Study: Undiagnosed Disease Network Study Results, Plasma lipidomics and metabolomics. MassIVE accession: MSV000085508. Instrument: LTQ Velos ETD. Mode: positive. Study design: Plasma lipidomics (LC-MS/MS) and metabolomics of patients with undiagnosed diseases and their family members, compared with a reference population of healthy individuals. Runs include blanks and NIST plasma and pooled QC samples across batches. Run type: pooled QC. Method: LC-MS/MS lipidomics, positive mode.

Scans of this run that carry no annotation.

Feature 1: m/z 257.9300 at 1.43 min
240.243(1000)
241.166(279)
239.201(155)
212.027(138)
156.133(123)
170.180(115)
229.141(109)
197.946(105)
171.177(88)
129.974(74)

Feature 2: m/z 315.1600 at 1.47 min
297.259(1000)
241.108(280)
212.066(265)
187.084(251)
255.061(240)
269.302(191)
123.025(179)
305.705(157)
251.149(141)
253.264(112)

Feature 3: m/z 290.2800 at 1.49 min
273.147(1000)
227.145(232)
262.161(112)
169.083(91)
248.129(75)
232.202(70)
231.195(64)
190.898(54)
247.191(50)
205.224(44)

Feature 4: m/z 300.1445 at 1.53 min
283.140(1000)
282.216(562)
252.153(195)
256.292(128)
254.229(80)
171.178(74)
168.046(70)
152.049(70)
266.174(69)
242.088(68)

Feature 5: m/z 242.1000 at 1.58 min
242.096(1000)
106.065(8)
201.069(6)

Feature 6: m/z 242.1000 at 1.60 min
224.051(1000)
225.108(407)
214.004(372)
182.107(274)
143.149(208)
154.112(208)
88.111(206)
167.086(171)
125.104(124)
199.088(105)

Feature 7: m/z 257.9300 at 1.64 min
240.215(1000)
241.247(437)
226.234(158)
213.193(146)
239.120(138)
197.972(123)
174.021(101)
108.861(100)
217.202(96)
170.102(83)

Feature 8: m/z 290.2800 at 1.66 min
273.025(1000)
272.167(243)
227.100(180)
168.944(91)
213.126(71)
185.005(54)
148.090(45)
187.228(44)
230.169(43)
231.273(38)

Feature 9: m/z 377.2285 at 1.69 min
296.863(1000)
278.851(850)
260.862(677)
340.831(305)
256.893(300)
316.821(260)
274.892(218)
144.063(189)
128.952(177)
358.840(167)

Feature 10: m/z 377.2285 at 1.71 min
358.863(1000)
316.883(346)
359.929(204)
278.907(192)
368.991(174)
319.185(125)
277.121(110)
289.336(71)
361.063(71)
349.975(62)

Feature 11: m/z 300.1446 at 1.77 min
283.151(1000)
282.053(881)
257.976(250)
240.135(207)
213.985(124)
212.138(121)
141.080(117)
225.154(115)
213.054(108)
240.818(106)

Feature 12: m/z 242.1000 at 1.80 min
242.096(1000)
106.065(8)
201.069(6)

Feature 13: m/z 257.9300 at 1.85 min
240.048(1000)
241.170(435)
215.064(106)
197.919(74)
158.038(61)
142.098(58)
216.964(57)
194.158(56)
170.125(55)
183.170(43)

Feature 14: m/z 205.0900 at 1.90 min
149.042(1000)
163.058(534)
176.996(346)
105.082(318)
159.137(311)
144.903(300)
145.836(216)
104.107(204)
121.083(188)
127.080(133)

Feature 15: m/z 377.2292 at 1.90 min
296.864(1000)
278.851(827)
260.862(630)
256.891(323)
340.827(271)
316.820(254)
278.879(222)
144.063(179)
334.827(151)
274.892(147)

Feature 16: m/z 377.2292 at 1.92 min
358.995(1000)
316.907(295)
359.906(162)
350.000(131)
278.725(114)
318.970(74)
264.948(73)
123.051(57)
343.269(55)
254.159(53)

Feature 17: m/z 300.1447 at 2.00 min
282.276(1000)
283.195(889)
265.308(150)
200.143(125)
242.076(119)
209.113(96)
254.196(92)
241.167(87)
227.113(70)
75.000(64)

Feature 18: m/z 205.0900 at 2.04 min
205.087(1000)
178.961(181)
163.039(77)
163.115(68)

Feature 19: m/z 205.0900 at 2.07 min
149.027(1000)
187.171(562)
188.161(144)
104.984(85)
145.074(69)
146.831(44)

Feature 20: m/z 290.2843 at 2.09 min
273.152(1000)
226.998(314)
237.127(96)
248.108(83)
199.100(72)
230.927(68)
258.195(67)
255.004(65)
126.953(55)
129.169(44)

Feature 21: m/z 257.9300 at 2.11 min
240.208(1000)
241.202(718)
142.139(221)
239.014(205)
224.110(146)
127.942(93)
212.926(75)
215.161(70)
140.976(62)
223.087(46)

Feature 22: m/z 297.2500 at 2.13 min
279.149(1000)
251.229(130)
233.258(101)
261.203(99)
209.103(73)
237.144(55)
269.190(50)
227.262(48)
116.028(39)
213.059(34)

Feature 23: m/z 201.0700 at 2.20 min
183.210(1000)
88.082(396)
184.095(255)
173.197(241)
141.953(186)
159.846(162)
109.077(151)
166.126(42)
85.049(31)

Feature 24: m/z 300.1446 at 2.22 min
283.121(1000)
282.130(927)
240.184(287)
272.053(187)
254.130(181)
265.209(170)
264.206(157)
255.104(151)
212.122(93)
101.082(81)

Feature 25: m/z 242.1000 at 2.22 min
242.096(1000)
106.065(10)

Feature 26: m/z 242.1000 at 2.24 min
224.085(1000)
225.057(623)
181.883(400)
206.173(234)
127.122(223)
209.067(186)
214.179(174)
137.052(160)
166.993(154)
155.095(114)

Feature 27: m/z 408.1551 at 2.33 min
321.050(1000)
195.042(628)
165.031(72)
102.128(35)
127.016(28)
292.302(21)
97.064(21)

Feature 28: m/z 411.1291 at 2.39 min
227.068(1000)
127.015(240)
197.058(168)
353.076(143)
179.047(39)
236.177(29)
284.928(27)
391.871(20)

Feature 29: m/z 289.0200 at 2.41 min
83.083(1000)
177.047(899)
271.198(816)
165.091(337)
230.170(298)
257.234(276)
258.970(249)
270.260(245)
229.064(233)
195.251(227)

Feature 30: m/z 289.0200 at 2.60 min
229.062(1000)
271.241(952)
166.090(583)
159.005(570)
177.040(533)
112.967(407)
83.079(387)
257.113(355)
230.125(322)
270.290(273)

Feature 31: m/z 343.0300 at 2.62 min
255.105(1000)
181.050(609)
243.112(495)
261.000(483)
197.053(424)
325.305(413)
269.061(371)
211.097(295)
195.149(287)
254.134(266)

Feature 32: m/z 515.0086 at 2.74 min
186.996(1000)
268.999(581)
104.992(324)

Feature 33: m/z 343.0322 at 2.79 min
255.159(1000)
261.034(505)
269.070(444)
197.125(422)
325.275(393)
183.134(384)
243.171(257)
181.170(246)
311.232(222)
283.048(174)

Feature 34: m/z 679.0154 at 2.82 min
268.999(1000)
186.996(480)
104.992(107)
350.919(56)
268.918(45)
128.954(35)

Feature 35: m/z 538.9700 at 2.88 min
456.744(1000)
374.848(899)
479.223(109)
292.862(107)
522.072(62)
530.482(50)
454.174(44)
521.117(39)
408.221(36)
481.248(35)

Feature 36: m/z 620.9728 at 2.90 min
603.424(1000)
538.617(916)
602.336(327)
604.351(245)
576.975(225)
550.055(175)
586.381(174)
393.366(167)
299.346(160)
432.444(160)

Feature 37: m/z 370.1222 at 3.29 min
322.135(1000)
338.113(386)
352.258(229)
353.273(194)
283.180(166)
294.010(137)
323.285(83)
351.223(74)
247.086(70)
311.239(70)

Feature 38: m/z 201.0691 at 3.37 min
160.035(1000)
169.117(580)
142.028(421)
140.890(404)
201.066(282)
129.056(213)
114.130(190)
160.937(182)
158.107(181)
81.011(172)

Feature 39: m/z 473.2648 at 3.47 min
455.281(1000)
456.190(675)
415.285(325)
417.199(301)
413.107(250)
375.076(242)
388.095(219)
391.138(200)
437.158(177)
383.418(166)

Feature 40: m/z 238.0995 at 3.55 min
220.098(1000)
166.183(551)
178.007(508)
219.179(508)
138.172(403)
196.922(262)
221.155(246)
179.148(234)
139.049(201)
167.978(196)

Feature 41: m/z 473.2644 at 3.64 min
455.282(1000)
371.131(349)
415.120(316)
437.347(276)
417.188(257)
410.185(255)
409.245(251)
388.030(242)
385.070(175)
300.866(172)

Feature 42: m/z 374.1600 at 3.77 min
374.156(1000)
176.082(505)
177.086(109)
148.051(24)

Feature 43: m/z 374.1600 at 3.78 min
175.980(1000)
177.028(240)
355.343(135)
147.961(131)
356.331(88)
357.241(54)
338.125(53)
148.909(47)
339.198(42)
315.276(41)

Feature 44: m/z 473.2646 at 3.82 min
455.274(1000)
415.151(526)
412.980(449)
417.194(444)
454.313(418)
437.207(369)
385.145(337)
429.077(308)
414.374(285)
387.971(235)

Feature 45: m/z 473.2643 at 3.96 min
455.191(1000)
415.094(622)
408.660(292)
417.207(290)
372.164(286)
387.940(270)
437.398(266)
427.248(231)
414.299(213)
327.174(212)

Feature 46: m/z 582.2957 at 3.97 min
495.190(1000)
439.128(731)
195.042(380)
369.182(138)
313.118(54)
165.031(30)
245.093(27)

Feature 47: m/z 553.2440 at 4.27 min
495.191(1000)
439.127(492)
195.042(314)
369.182(118)
414.193(74)
136.158(63)
203.195(61)
342.062(58)
167.835(56)
104.005(53)

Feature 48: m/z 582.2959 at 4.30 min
495.191(1000)
439.128(732)
195.042(343)
369.182(140)
313.121(48)
165.032(29)
383.064(21)

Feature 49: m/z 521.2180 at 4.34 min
503.127(1000)
504.233(682)
413.698(265)
391.937(222)
463.091(222)
461.152(210)
347.349(155)
260.239(154)
216.064(135)
423.218(132)

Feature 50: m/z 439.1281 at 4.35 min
313.082(1000)
194.964(560)
382.987(301)
283.034(78)
164.974(29)
421.236(28)
178.938(25)

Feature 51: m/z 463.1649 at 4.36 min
407.102(1000)
351.040(312)
463.165(204)
275.009(152)
177.032(24)

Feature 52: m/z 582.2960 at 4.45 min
495.191(1000)
439.128(732)
195.042(376)
369.182(123)
313.120(48)
245.093(27)
383.066(24)
165.031(21)

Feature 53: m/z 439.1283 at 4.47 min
313.094(1000)
194.986(782)
383.012(421)
283.140(60)
164.992(37)
178.997(32)
245.197(22)
259.089(22)
421.182(21)

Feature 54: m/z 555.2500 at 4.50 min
496.133(1000)
497.140(513)
495.113(494)
385.161(30)
202.094(23)
298.924(22)

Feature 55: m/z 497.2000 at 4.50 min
440.132(1000)
441.134(703)
370.186(670)
195.042(636)
497.197(597)
371.189(356)
314.123(349)
196.045(318)
181.026(242)
439.129(183)

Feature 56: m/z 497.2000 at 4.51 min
440.154(1000)
439.234(256)
441.075(224)
370.204(101)
195.058(27)

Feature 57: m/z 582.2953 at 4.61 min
495.191(1000)
439.128(588)
195.042(214)
369.183(192)
313.120(67)

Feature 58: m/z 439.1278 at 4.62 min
195.014(1000)
313.152(545)
383.063(419)
283.168(52)
421.267(41)
165.018(36)
259.153(32)

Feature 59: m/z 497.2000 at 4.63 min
195.042(1000)
440.132(832)
441.134(828)
497.197(603)
196.045(462)
370.186(445)
197.046(280)
371.188(268)
314.123(232)
439.129(171)

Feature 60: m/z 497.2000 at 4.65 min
440.122(1000)
441.084(479)
439.164(228)
370.169(52)
195.000(42)

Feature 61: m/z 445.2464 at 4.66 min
427.274(1000)
428.897(972)
409.201(149)
347.085(102)
436.040(95)
385.116(89)
340.922(88)
401.274(79)
389.192(75)
357.169(67)

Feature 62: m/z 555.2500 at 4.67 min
496.097(1000)
497.103(899)
495.085(323)
457.121(53)
536.449(43)
454.550(39)
546.819(35)
537.363(26)
525.125(26)
384.838(23)

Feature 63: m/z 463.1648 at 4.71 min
406.971(1000)
274.915(179)
351.014(76)
252.997(35)
245.098(29)
445.223(26)
188.989(21)

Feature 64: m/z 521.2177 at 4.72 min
503.171(1000)
504.269(770)
463.124(243)
422.981(239)
460.691(174)
347.192(150)
484.973(140)
409.212(132)
462.267(125)
461.465(124)

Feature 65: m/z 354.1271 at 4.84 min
336.274(1000)
103.141(740)
337.306(684)
252.135(383)
175.163(261)
210.154(207)
322.137(206)
335.101(162)
231.258(147)
296.133(124)

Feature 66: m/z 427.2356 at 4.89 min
269.130(1000)
409.246(663)
410.277(384)
369.222(342)
367.021(236)
391.395(177)
287.224(170)
408.387(170)
129.024(127)
315.134(121)

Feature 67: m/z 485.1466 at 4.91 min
467.379(1000)
476.853(545)
425.218(326)
449.330(305)
427.341(299)
468.402(284)
466.404(266)
359.246(245)
426.175(221)
411.306(133)

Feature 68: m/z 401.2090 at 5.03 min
245.024(1000)
188.924(404)
383.267(146)
301.116(124)
300.088(80)
345.104(75)
241.041(59)
198.898(58)
343.191(38)
299.079(37)

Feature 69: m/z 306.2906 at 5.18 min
288.127(1000)
274.061(918)
221.086(511)
289.114(379)
270.121(346)
264.066(282)
236.238(267)
246.013(238)
275.074(237)
135.161(207)

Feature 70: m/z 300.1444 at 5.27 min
282.231(1000)
283.178(687)
240.061(227)
254.162(192)
240.919(137)
264.262(100)
268.186(98)
123.973(92)
228.177(90)
212.161(83)

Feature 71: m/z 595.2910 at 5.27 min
481.175(1000)
425.112(593)
539.227(187)
457.346(137)
493.079(72)
231.961(69)
375.774(62)
216.942(62)
239.822(57)
257.911(56)

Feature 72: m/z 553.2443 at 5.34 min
495.218(1000)
493.081(323)
535.345(246)
534.302(129)
536.142(67)
211.156(52)
477.321(51)
522.840(51)
494.086(49)
517.360(40)

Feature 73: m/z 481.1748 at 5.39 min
425.063(1000)
463.244(113)
464.232(107)
472.382(51)
462.378(47)
426.094(37)
420.724(31)
245.144(30)
422.997(29)
421.326(26)

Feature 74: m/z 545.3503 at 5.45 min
485.109(1000)
527.240(835)
487.300(498)
415.288(184)
460.345(176)
486.179(148)
387.334(133)
528.353(113)
501.192(113)
431.176(99)

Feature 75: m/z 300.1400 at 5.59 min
283.110(1000)
282.166(751)
240.171(256)
254.110(147)
242.200(126)
259.055(122)
258.200(101)
241.009(83)
235.206(83)
199.912(75)

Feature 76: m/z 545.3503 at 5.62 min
527.251(1000)
485.097(681)
486.102(397)
528.299(361)
509.872(342)
501.305(228)
487.225(227)
460.105(220)
526.304(219)
510.959(203)

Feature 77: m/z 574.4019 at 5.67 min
487.197(1000)
556.337(378)
557.213(336)
431.145(322)
555.602(147)
516.259(142)
515.064(124)
489.110(106)
486.219(91)
511.003(90)

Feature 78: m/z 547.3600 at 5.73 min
133.086(1000)
165.091(359)
292.233(304)
291.232(287)
177.113(241)
134.090(200)
455.185(193)
234.908(189)
209.116(185)
217.273(183)

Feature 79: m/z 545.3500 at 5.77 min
527.266(1000)
528.257(559)
536.334(530)
487.146(305)
485.234(292)
460.026(262)
415.212(235)
253.193(205)
185.110(182)
458.413(161)

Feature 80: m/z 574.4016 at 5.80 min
487.249(1000)
556.390(843)
557.402(430)
431.239(356)
555.389(139)
539.431(109)
559.187(91)
486.232(79)
514.325(67)
542.366(60)

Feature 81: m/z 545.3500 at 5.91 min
527.303(1000)
526.279(874)
528.223(250)
485.032(237)
337.757(216)
439.064(215)
473.971(191)
185.000(163)
184.053(155)
365.296(139)

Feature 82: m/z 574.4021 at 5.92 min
375.172(1000)
431.235(827)
487.297(196)
133.086(65)
319.108(46)
134.951(43)
270.736(37)
240.142(36)
237.949(35)
249.194(33)

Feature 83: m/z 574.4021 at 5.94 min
487.128(1000)
556.347(328)
431.277(212)
555.522(127)
557.321(113)
515.246(66)
410.686(60)
514.266(52)
511.298(51)
416.261(44)

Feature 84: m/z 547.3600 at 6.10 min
530.347(1000)
529.332(551)
487.031(174)
538.319(148)
488.227(131)
528.350(79)
489.190(62)
403.176(42)
515.297(41)
511.354(37)

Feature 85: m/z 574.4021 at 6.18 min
375.172(1000)
431.235(699)
487.297(197)
319.108(44)
362.433(24)
536.053(23)
157.046(23)
533.122(21)
526.208(21)
173.074(20)

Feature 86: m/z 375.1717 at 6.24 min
319.109(1000)
375.172(633)
263.047(448)

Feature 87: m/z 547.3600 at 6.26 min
529.341(1000)
530.376(905)
538.252(274)
487.341(214)
547.366(106)
488.276(99)
528.453(81)
490.334(44)
503.237(37)
433.331(35)

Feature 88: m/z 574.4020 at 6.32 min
375.171(1000)
431.235(723)
487.299(143)
378.662(53)
133.087(51)
251.789(49)
515.766(47)
287.308(46)
472.725(45)
114.887(44)

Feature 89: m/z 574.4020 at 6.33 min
487.263(1000)
565.164(476)
431.257(398)
556.315(173)
565.854(120)
555.454(100)
486.563(98)
516.381(84)
375.210(75)
557.363(69)

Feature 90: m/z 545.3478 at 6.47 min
183.981(1000)
527.231(627)
526.242(513)
184.955(144)
124.861(20)

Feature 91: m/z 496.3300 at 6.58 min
478.311(1000)
477.325(462)
184.031(302)
185.017(120)
104.029(90)
186.070(62)
476.343(53)
479.459(46)
105.037(34)

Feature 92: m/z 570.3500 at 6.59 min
184.073(1000)
104.107(337)
185.077(266)
186.078(129)
570.344(93)
105.110(83)
509.203(67)
552.335(54)
551.333(47)
167.980(25)

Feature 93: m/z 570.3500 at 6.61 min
551.319(1000)
552.306(754)
184.025(359)
553.350(88)
185.003(82)
371.199(75)
550.344(32)
509.272(26)
186.010(25)

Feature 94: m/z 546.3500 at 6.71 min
184.073(1000)
104.107(410)
185.077(295)
186.078(142)
546.345(125)
105.110(114)
528.336(65)
527.332(49)
125.000(22)

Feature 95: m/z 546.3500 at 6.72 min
527.271(1000)
528.245(403)
183.988(296)
184.995(78)
529.247(64)
526.264(22)
185.984(21)

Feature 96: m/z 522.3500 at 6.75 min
184.074(1000)
104.107(402)
185.077(370)
186.078(252)
522.346(251)
105.110(137)
504.336(105)
339.281(23)

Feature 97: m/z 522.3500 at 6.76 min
504.223(1000)
503.268(658)
183.969(371)
184.986(152)
185.998(73)
502.264(53)
485.372(22)

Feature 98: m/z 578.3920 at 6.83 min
184.073(1000)
104.107(720)
520.339(585)
502.327(112)
154.070(51)
329.917(49)
353.924(47)
260.032(46)
428.055(45)
170.132(42)

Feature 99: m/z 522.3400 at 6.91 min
184.073(1000)
104.107(463)
185.077(365)
522.346(268)
186.078(246)
105.110(144)
504.335(113)

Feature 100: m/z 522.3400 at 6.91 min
504.266(1000)
503.265(448)
183.983(278)
184.993(117)
186.012(62)
502.289(42)

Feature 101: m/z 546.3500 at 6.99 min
183.955(1000)
528.259(766)
529.233(204)
527.258(87)
434.139(35)
485.082(30)
433.122(30)

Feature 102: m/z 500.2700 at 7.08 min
439.203(1000)
457.201(960)
482.243(175)
377.331(24)

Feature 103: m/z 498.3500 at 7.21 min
184.074(1000)
185.077(417)
186.078(314)
104.107(36)
480.335(35)

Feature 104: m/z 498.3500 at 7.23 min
183.976(1000)
480.251(973)
479.263(490)
184.975(434)
185.960(249)
478.363(52)

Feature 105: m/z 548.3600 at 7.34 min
184.073(1000)
104.107(372)
185.077(355)
186.078(223)
548.360(154)
105.110(121)
530.350(64)
487.222(27)

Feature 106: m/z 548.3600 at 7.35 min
530.320(1000)
529.367(423)
184.042(254)
185.043(83)
531.290(46)
186.124(40)
528.374(36)

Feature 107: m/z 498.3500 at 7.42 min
184.074(1000)
104.107(380)
185.077(344)
498.346(193)
186.078(187)
105.110(110)
480.335(79)
479.332(44)

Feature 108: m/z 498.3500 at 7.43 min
479.309(1000)
184.023(276)
480.272(228)
185.017(92)
104.077(65)
105.075(22)

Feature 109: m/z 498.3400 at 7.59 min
184.073(1000)
104.107(437)
185.077(372)
186.078(240)
498.345(237)
105.110(138)
480.335(94)
479.332(37)
315.280(22)

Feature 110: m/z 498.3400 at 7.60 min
479.268(1000)
480.238(743)
183.992(354)
184.970(141)
104.026(88)
186.056(41)
478.294(39)
105.042(31)

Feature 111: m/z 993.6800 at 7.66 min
497.245(1000)
498.259(671)
496.252(638)
600.347(254)
601.335(247)
479.266(171)
599.337(134)
478.265(118)
480.324(117)
511.325(73)

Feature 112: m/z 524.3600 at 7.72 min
506.337(1000)
505.365(683)
184.023(341)
185.039(137)
186.021(71)
504.354(42)

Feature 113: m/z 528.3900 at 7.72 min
184.073(1000)
104.107(495)
528.393(397)
510.382(98)
498.784(30)
258.110(23)

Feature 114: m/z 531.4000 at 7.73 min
184.073(1000)
531.405(750)
104.107(478)
185.077(350)
186.078(223)
513.395(160)
105.110(151)
512.392(52)

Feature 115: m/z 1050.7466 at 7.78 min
184.073(1000)
529.399(624)
522.356(611)
104.107(602)
504.345(103)
511.389(102)
258.110(32)
125.000(23)

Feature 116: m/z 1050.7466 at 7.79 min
529.277(1000)
522.254(997)
625.357(263)
632.372(235)
511.281(171)
504.239(163)
543.376(66)
536.269(62)
528.358(36)
991.531(22)

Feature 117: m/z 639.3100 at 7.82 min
583.249(1000)
527.186(280)
582.246(209)
639.312(161)
526.184(131)
394.089(71)
395.092(62)
393.086(41)
337.023(29)
338.027(26)

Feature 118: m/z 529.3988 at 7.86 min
184.073(1000)
104.107(382)
185.077(213)
512.393(97)
105.110(81)
347.336(21)
